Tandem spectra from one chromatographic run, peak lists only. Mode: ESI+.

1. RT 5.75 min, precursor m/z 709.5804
strong (>30%): 709.583
medium (5-30%): 526.517 650.514
weak (<5%): 184.076 496.495 502.491 520.517 526.556 707.347

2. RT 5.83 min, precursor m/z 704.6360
strong (>30%): 184.073 185.075
medium (5-30%): 124.999 686.568 702.334
weak (<5%): 86.097

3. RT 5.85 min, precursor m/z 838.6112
strong (>30%): 780.554
medium (5-30%): 184.074 838.609
weak (<5%): 820.620

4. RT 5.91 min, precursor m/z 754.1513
strong (>30%): 184.073 703.579 725.561
medium (5-30%): 502.330 542.489 571.465 621.483 666.479 695.482 704.584 726.570 745.461 745.495
weak (<5%): 146.983 185.076 524.327 526.334 543.481 544.488 565.505 668.487 705.590 726.546 728.525 729.558 729.584 746.480 752.126

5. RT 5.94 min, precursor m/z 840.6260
strong (>30%): 782.567 840.615
medium (5-30%): 184.073
weak (<5%): 757.558 822.618

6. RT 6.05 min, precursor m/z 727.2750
strong (>30%): 544.508 668.498
medium (5-30%): 586.484
weak (<5%): 184.074 300.256 522.513 543.485 725.261 725.573

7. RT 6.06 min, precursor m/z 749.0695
strong (>30%): 749.063
medium (5-30%): 528.529 529.505
weak (<5%): 184.073 528.481 528.504 528.557 546.518 547.514 657.523 678.474 682.469 719.519 719.547 739.574

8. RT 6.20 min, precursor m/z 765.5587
strong (>30%): 580.539 624.508
medium (5-30%): 579.534 623.504
weak (<5%): 184.073

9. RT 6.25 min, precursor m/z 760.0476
strong (>30%): 184.073
medium (5-30%): 125.000 185.076 186.077
weak (<5%): 86.098 757.142 758.153

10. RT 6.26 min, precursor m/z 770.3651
strong (>30%): 184.073 581.542
medium (5-30%): 579.533 580.540 753.554 758.564
weak (<5%): 503.348 623.514 759.574 759.596 760.555 768.123

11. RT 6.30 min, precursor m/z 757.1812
strong (>30%): 184.072
medium (5-30%): 125.008 185.075
weak (<5%): 732.545 755.133 755.555

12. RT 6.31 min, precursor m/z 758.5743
strong (>30%): 758.566
medium (5-30%): 184.072 756.151
weak (<5%): 86.097 124.999 166.061 184.858 184.965 185.064 185.167 478.328 496.339 502.328 575.502

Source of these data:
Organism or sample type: Homo sapiens
Study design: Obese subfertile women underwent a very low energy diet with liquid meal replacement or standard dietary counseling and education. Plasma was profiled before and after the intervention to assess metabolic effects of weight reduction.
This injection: material: plasma
Dataset: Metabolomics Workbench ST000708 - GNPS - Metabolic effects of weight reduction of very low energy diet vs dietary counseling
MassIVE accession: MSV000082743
